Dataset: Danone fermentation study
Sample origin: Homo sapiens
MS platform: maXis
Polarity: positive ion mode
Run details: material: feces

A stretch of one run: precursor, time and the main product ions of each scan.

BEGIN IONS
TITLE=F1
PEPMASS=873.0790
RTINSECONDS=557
87.0453 5
226.9509 13
710.6797 7
711.6631 3
821.0567 4
844.0558 4
849.5731 8
850.0788 5
850.5771 5
870.1016 6
870.6007 9
871.1069 7
871.5768 7
873.0818 100
END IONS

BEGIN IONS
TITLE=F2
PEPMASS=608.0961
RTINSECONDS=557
81.0294 37
117.0904 47
158.9626 46
175.1364 51
184.8951 49
186.1239 100
326.2181 38
331.2047 39
389.2541 69
559.5726 39
605.4271 94
605.5371 39
605.8873 39
606.3939 37
END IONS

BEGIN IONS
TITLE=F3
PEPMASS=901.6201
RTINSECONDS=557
158.9631 17
226.9498 37
362.9311 12
430.9144 16
588.5602 13
621.4172 21
841.6045 12
842.2485 12
872.5757 23
873.0807 19
880.2820 15
899.6035 15
899.9590 21
901.6184 100
END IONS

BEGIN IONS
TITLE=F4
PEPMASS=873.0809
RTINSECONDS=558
87.0453 3
158.9651 2
226.9522 7
430.9163 3
498.9001 2
710.6691 4
849.5673 6
850.0843 10
850.5767 2
851.0887 2
870.1013 13
870.5994 12
871.1045 6
873.0827 100
END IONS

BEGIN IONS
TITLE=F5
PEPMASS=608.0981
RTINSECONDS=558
115.0751 33
117.0911 38
186.1258 34
226.9598 31
228.8204 55
247.8343 57
331.2132 38
467.3199 41
481.2806 28
505.3244 34
541.8256 29
589.7371 28
605.4335 100
606.4085 29
END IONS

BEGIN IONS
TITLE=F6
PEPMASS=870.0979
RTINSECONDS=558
87.0453 20
226.9514 61
362.9192 12
430.9111 23
533.2610 13
566.8843 25
820.5526 32
849.5825 100
850.0736 77
850.5828 38
851.0778 13
866.0764 17
867.5720 19
870.1053 62
END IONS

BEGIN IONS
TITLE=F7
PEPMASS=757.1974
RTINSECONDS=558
117.0906 89
226.9529 67
247.8285 55
389.2762 49
409.2674 100
438.2921 96
438.7910 50
467.3102 50
467.8108 51
505.3347 65
525.3513 61
554.3809 63
583.3965 52
737.4976 60
END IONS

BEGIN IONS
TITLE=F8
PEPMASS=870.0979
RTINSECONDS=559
87.0444 32
158.9633 12
226.9509 61
430.9103 26
566.9048 20
820.5580 34
821.0548 16
849.2817 12
849.5761 100
850.0757 66
850.5755 46
851.0854 27
851.5914 18
870.1003 52
END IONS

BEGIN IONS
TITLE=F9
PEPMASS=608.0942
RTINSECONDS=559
81.0301 61
99.0453 71
117.0903 65
175.1299 70
226.9518 69
247.8295 75
292.9825 64
313.1941 90
380.2471 99
389.2533 74
447.2981 100
505.3282 76
605.3893 69
606.4380 70
END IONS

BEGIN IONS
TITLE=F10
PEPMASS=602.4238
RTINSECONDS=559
81.0332 15
117.0876 30
158.9640 45
226.9504 100
233.1544 15
247.8439 17
267.1817 15
331.2001 17
444.8494 15
447.2864 18
583.4247 16
599.3939 37
599.7312 37
600.0500 17
END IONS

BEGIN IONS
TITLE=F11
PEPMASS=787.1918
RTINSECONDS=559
226.9510 8
301.1992 6
764.1927 81
764.5262 100
764.8566 49
765.2012 33
765.5215 15
765.8648 8
783.1922 22
783.5334 32
783.8701 19
784.1991 18
784.5447 7
785.5177 46
END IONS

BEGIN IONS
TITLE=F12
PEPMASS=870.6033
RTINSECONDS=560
87.0448 46
226.9509 71
362.9235 18
430.9161 14
710.6571 21
820.5465 23
821.0428 13
849.5754 81
850.0767 100
850.5800 79
851.0907 29
851.5909 20
867.5623 14
870.6012 66
END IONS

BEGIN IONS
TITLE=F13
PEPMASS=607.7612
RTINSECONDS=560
81.0297 74
117.0899 68
186.1203 61
215.1447 58
233.1727 52
244.1676 50
273.1898 55
325.2207 59
336.9275 57
404.9029 54
467.3067 67
507.3347 49
604.4174 70
605.4105 100
END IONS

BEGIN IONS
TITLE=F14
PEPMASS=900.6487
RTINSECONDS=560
158.9651 19
226.9506 100
430.9131 37
505.3393 20
563.3736 18
841.9212 37
849.5735 17
872.5742 47
873.0714 45
880.2645 20
880.5871 28
880.9344 25
898.9420 37
900.6477 64
END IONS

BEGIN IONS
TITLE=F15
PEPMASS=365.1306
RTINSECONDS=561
90.9763 9
158.9639 10
159.9697 1
184.8888 3
203.1155 1
212.1632 1
213.1288 1
226.8854 1
226.9518 10
249.7451 1
252.8790 2
363.2067 1
363.2409 3
365.1356 100
END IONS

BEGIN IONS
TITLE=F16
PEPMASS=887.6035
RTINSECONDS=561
175.1346 12
226.9546 58
244.1646 17
563.3670 12
737.4913 10
802.8206 11
842.2499 15
858.5850 10
864.6148 21
884.6201 16
885.1116 18
885.6091 21
885.6671 24
887.5930 100
END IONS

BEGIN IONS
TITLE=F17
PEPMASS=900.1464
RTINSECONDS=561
158.9646 23
226.9506 97
331.2043 24
430.9084 26
563.3774 27
587.5424 27
621.4162 30
814.5479 28
841.9082 31
842.2438 38
872.5846 38
880.2712 31
880.6104 22
900.1462 100
END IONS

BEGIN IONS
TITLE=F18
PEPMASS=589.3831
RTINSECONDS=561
87.0439 4
184.8911 5
216.9262 8
226.9529 12
252.8812 5
284.9476 4
310.3020 4
351.9223 4
352.9051 4
456.8441 4
523.4153 3
587.3895 4
587.5526 100
589.3906 49
END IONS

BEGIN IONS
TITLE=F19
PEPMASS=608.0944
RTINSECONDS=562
197.1204 52
200.9537 84
215.1598 62
252.8774 90
371.2395 53
380.2464 100
429.2776 53
447.2947 79
496.3362 53
563.3692 57
604.3984 51
604.8166 62
605.4251 82
605.4625 50
END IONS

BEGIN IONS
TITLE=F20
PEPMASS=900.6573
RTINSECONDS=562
117.0893 30
157.1049 28
158.9607 40
226.9516 100
430.9078 31
563.3794 34
841.9161 25
842.2487 35
872.5720 57
873.0784 42
873.5922 25
880.6170 58
880.9608 44
898.9460 34
END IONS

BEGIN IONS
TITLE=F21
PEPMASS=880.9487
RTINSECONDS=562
226.9527 20
389.2490 10
489.3176 10
554.3755 12
795.5319 10
842.2405 10
843.5648 17
844.0693 22
844.5749 14
845.0955 13
877.6783 10
878.6762 16
878.9707 17
880.9497 100
END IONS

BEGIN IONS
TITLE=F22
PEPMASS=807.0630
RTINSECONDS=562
184.8850 14
200.9539 14
226.9501 43
233.9152 16
430.9127 20
472.9059 17
764.1980 19
764.5217 22
764.8675 24
782.8361 14
802.9190 13
804.0893 13
805.5453 43
807.0554 100
END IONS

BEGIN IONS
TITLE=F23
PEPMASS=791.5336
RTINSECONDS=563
216.9259 23
226.9477 22
337.1022 13
352.7989 16
689.4609 13
764.1941 18
764.5323 37
764.8595 90
765.1987 96
765.5342 41
768.5450 14
788.5193 17
789.5623 17
791.5332 100
END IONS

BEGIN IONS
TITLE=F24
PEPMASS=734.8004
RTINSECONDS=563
158.9641 35
226.9531 100
259.0217 10
294.9381 12
328.8953 10
373.2500 10
430.9143 32
431.9015 10
689.4534 38
690.4534 14
694.9238 10
699.9631 13
704.4677 14
731.5562 12
END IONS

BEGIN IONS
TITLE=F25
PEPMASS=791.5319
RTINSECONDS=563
226.9515 14
352.9011 6
420.8853 8
556.7692 7
556.8701 7
764.5349 16
764.8668 49
765.1997 29
765.5196 15
765.8703 11
787.5421 10
789.0665 7
789.5536 9
791.5344 100
END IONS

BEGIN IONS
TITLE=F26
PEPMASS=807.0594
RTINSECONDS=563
90.9761 7
158.9632 13
226.9496 25
427.0516 8
764.1903 16
764.5070 15
764.5421 13
783.1971 8
783.5428 14
783.8635 16
803.5966 11
804.5964 7
805.5349 24
807.0571 100
END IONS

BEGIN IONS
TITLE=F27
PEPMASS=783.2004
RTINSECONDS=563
200.1229 11
276.8432 9
310.8798 9
313.1955 10
447.8999 11
750.0845 10
764.1912 100
764.5306 74
764.8614 48
765.1920 19
765.5319 9
765.8901 9
781.5312 19
783.1920 65
END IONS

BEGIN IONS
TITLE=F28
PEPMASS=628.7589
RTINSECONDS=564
115.0781 18
158.9644 47
226.9503 85
228.8949 15
293.9100 16
331.7183 13
527.3525 17
580.4594 15
609.4148 64
609.7327 35
610.0790 30
610.4174 15
626.4550 14
628.7665 100
END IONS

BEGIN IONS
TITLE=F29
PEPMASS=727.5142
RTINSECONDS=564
158.9613 57
184.8857 40
216.9206 55
226.9554 100
420.8877 97
685.4445 68
686.4391 74
687.4506 40
724.8184 52
725.0149 53
725.1511 43
725.4990 79
725.7021 53
725.8198 83
END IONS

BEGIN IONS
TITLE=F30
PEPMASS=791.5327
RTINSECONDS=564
158.9621 4
216.9174 5
226.9489 8
488.8680 4
764.1918 6
764.5153 8
764.8576 31
765.2034 25
765.5269 13
765.8688 4
788.0360 4
789.0558 13
789.5562 4
791.5323 100
END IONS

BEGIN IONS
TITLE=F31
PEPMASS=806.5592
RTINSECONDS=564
226.9524 48
294.9401 5
362.9299 7
430.9142 14
498.8942 15
566.8842 6
764.1968 14
764.5173 10
765.1910 5
783.2022 6
783.5079 6
802.5557 7
803.2014 8
806.5566 100
END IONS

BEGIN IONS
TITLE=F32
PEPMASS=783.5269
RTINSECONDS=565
226.9528 19
255.1613 9
362.9253 10
763.5179 7
764.1909 80
764.4704 8
764.5284 100
764.8600 67
765.1989 25
765.5229 9
765.8653 11
780.5137 8
781.8822 17
783.5272 94
END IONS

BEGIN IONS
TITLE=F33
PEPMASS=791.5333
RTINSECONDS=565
226.9514 10
320.8698 4
764.5275 7
764.8656 23
765.1939 25
765.5324 11
768.5319 3
769.0359 4
787.5258 4
788.0308 4
788.5302 6
789.0524 14
789.5610 15
791.5356 100
END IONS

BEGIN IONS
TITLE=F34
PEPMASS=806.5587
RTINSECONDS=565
99.0828 5
157.1170 4
158.9639 6
226.9507 25
362.9258 14
430.9062 6
447.2949 4
487.3274 5
764.2081 7
764.5322 7
764.8566 8
765.1944 7
783.5206 10
806.5586 100
END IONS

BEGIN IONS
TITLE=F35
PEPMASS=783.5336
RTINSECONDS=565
90.9760 10
158.9644 9
226.9522 35
763.5074 11
764.1926 61
764.2584 10
764.5323 81
764.8611 71
765.1942 25
765.5292 11
780.5231 12
781.5724 10
781.6539 10
783.5317 100
END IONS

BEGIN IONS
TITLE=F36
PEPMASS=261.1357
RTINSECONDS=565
90.9786 100
93.0693 73
123.0454 84
132.0564 57
147.0757 68
189.0955 87
203.1128 59
243.2100 89
245.1540 49
247.1231 97
END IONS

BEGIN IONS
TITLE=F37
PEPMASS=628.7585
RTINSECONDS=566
90.9764 5
117.0892 5
158.9621 3
226.9503 24
267.1794 4
294.9367 5
306.2047 4
326.8787 5
429.7786 4
609.4102 8
609.7469 10
610.0712 5
626.3855 4
628.7596 100
END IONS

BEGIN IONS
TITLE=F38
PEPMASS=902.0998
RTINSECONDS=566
158.9660 5
226.9509 20
842.2523 5
842.6061 5
878.6041 8
879.0992 9
879.5963 6
880.6043 10
880.9434 7
899.1221 8
899.6224 10
899.9526 5
900.1247 5
902.0989 100
END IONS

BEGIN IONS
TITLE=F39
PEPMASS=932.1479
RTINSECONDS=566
158.9650 9
216.9209 6
226.9526 47
844.0629 8
901.5980 20
902.0961 15
902.6056 12
903.1138 11
929.1565 6
929.6265 8
929.6714 11
930.1731 6
930.6254 37
932.1479 100
END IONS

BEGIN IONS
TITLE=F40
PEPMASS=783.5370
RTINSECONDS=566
87.0423 9
216.9205 9
226.9543 20
738.9995 7
763.0490 10
763.5846 8
763.6308 7
764.1886 54
764.5230 76
764.8643 68
765.5231 12
781.5345 17
781.8779 12
783.5339 100
END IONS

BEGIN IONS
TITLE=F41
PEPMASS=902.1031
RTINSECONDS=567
226.9525 5
362.9293 3
430.9109 4
872.5733 4
878.5922 7
879.0964 10
879.5994 5
880.9521 5
899.1193 8
899.6206 13
899.9607 4
900.1320 8
900.2979 4
902.1023 100
END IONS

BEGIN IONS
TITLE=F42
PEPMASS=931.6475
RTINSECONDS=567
158.9657 4
226.9518 10
252.8747 3
352.8947 3
437.2210 3
447.9025 3
505.3274 4
901.5959 14
902.1042 15
902.6083 11
903.1078 7
929.1719 4
929.6628 5
931.6453 100
END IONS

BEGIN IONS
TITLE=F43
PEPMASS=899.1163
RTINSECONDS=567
87.0450 24
226.9525 100
430.9165 23
841.5858 28
841.9209 42
842.5923 38
878.5952 56
879.1052 72
879.5992 44
894.7032 23
895.0789 44
895.7072 28
896.7042 27
899.1165 62
END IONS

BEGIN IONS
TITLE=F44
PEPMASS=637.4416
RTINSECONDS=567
158.9632 68
200.9533 23
226.8820 19
226.9508 100
247.8292 17
336.9182 16
353.0778 16
362.9240 64
365.1559 17
377.2445 22
430.9129 35
634.3737 24
634.4509 17
637.4407 63
END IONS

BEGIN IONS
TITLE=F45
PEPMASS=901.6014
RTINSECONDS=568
87.0455 3
226.9529 6
430.9179 2
841.9262 3
878.5969 8
879.1036 6
879.6004 3
880.2786 3
880.6183 4
899.1237 9
899.2788 3
899.6218 12
899.9600 3
901.6017 100
END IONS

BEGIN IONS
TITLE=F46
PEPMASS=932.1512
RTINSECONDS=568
158.9657 4
226.9530 8
371.2333 2
456.8370 2
879.0994 2
880.9548 3
901.6030 9
902.1060 13
902.6108 3
903.1055 2
929.1676 2
930.1724 3
930.6307 12
932.1517 100
END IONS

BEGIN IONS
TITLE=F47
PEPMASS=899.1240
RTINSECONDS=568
87.0450 57
158.9641 37
226.9517 65
841.5930 37
841.9245 30
878.5988 100
879.1012 83
879.6078 59
880.0979 32
880.2969 35
880.6067 33
881.2829 28
895.7025 42
899.1261 80
END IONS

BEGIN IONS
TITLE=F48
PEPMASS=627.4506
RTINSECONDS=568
90.9777 45
117.0897 35
158.9681 99
175.1360 34
215.1397 61
226.9512 100
233.1734 41
267.8464 39
284.8214 33
294.9276 40
422.8806 42
609.4089 73
625.4496 45
627.4500 35
END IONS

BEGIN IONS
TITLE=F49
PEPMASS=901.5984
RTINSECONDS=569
87.0449 2
226.9494 3
430.9129 2
841.9153 4
878.5963 6
879.0953 8
879.6133 3
880.1015 2
880.2767 1
880.6119 3
899.1240 8
899.2775 3
899.6166 6
901.5997 100
END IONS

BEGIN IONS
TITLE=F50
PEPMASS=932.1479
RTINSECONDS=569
117.0910 3
158.9640 2
226.9501 7
252.8779 4
430.9137 3
880.6246 3
901.5952 15
902.1078 13
902.5972 5
903.1226 3
929.1714 6
929.6740 5
930.6399 16
932.1494 100
END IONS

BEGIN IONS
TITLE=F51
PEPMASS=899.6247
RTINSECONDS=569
87.0442 45
226.9528 25
430.9071 17
841.5758 21
841.9213 24
842.2492 19
849.5732 27
878.5906 100
879.0945 72
879.5917 41
880.0977 29
880.2908 25
895.6852 19
899.6232 67
END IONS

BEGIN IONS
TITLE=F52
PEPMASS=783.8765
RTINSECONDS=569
87.0437 7
157.1269 5
215.1400 6
226.9498 9
253.8857 5
355.2411 6
563.3649 6
720.6525 6
764.1965 47
764.5273 67
764.8612 27
765.1981 8
765.5388 12
783.8683 100
END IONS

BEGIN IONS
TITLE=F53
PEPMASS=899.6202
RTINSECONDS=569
87.0449 26
226.9521 48
430.9125 22
841.5833 24
841.9102 33
842.5775 19
849.5832 19
878.5967 50
879.0982 56
879.6029 47
880.6023 15
895.6964 16
896.6319 16
899.6193 100
END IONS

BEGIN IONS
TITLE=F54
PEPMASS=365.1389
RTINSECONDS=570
90.9762 10
158.9657 9
184.8890 2
184.9846 1
226.9510 12
230.9696 1
243.0985 1
298.9744 1
308.2795 1
320.8587 1
325.3241 1
363.1745 1
363.2484 2
365.1356 100
END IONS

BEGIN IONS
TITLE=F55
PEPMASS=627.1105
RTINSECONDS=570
158.9631 24
185.8896 23
216.9202 25
226.9512 100
233.1706 28
247.1550 21
273.1345 21
284.8112 19
305.8742 19
325.2234 20
420.8834 28
503.3164 19
622.4374 20
624.0822 20
END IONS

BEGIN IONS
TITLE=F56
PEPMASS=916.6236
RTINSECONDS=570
117.0904 16
226.9505 36
407.2558 8
505.3422 8
563.3610 8
709.8199 8
727.4952 8
831.8050 8
835.5736 7
893.6148 8
894.6340 8
913.6285 7
914.1715 12
916.6227 100
END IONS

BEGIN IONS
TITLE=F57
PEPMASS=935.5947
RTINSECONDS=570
226.9510 5
634.8642 4
901.6063 15
902.0962 13
902.6049 12
903.0971 5
931.1437 5
931.6462 100
932.1461 96
932.6528 74
933.1524 23
933.6502 9
END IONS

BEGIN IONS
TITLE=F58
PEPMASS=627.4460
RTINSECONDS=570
90.9728 50
226.9519 100
234.1827 36
271.1559 38
273.1853 45
284.8106 46
286.8620 49
329.2000 35
447.2934 33
467.8286 33
609.7380 38
622.0961 36
624.6400 55
625.9235 35
END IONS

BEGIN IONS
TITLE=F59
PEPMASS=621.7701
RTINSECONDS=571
158.9646 14
186.1224 19
226.9622 14
244.1640 14
247.8332 30
351.2233 17
618.4173 21
618.7503 52
618.8992 12
619.0850 39
619.2968 27
619.3659 100
619.4220 43
619.5446 14
END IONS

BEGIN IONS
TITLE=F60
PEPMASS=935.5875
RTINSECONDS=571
226.9530 8
901.5994 10
902.1013 7
902.6014 6
931.1443 6
931.6453 83
932.1481 100
932.6541 64
933.1504 26
933.6559 10
END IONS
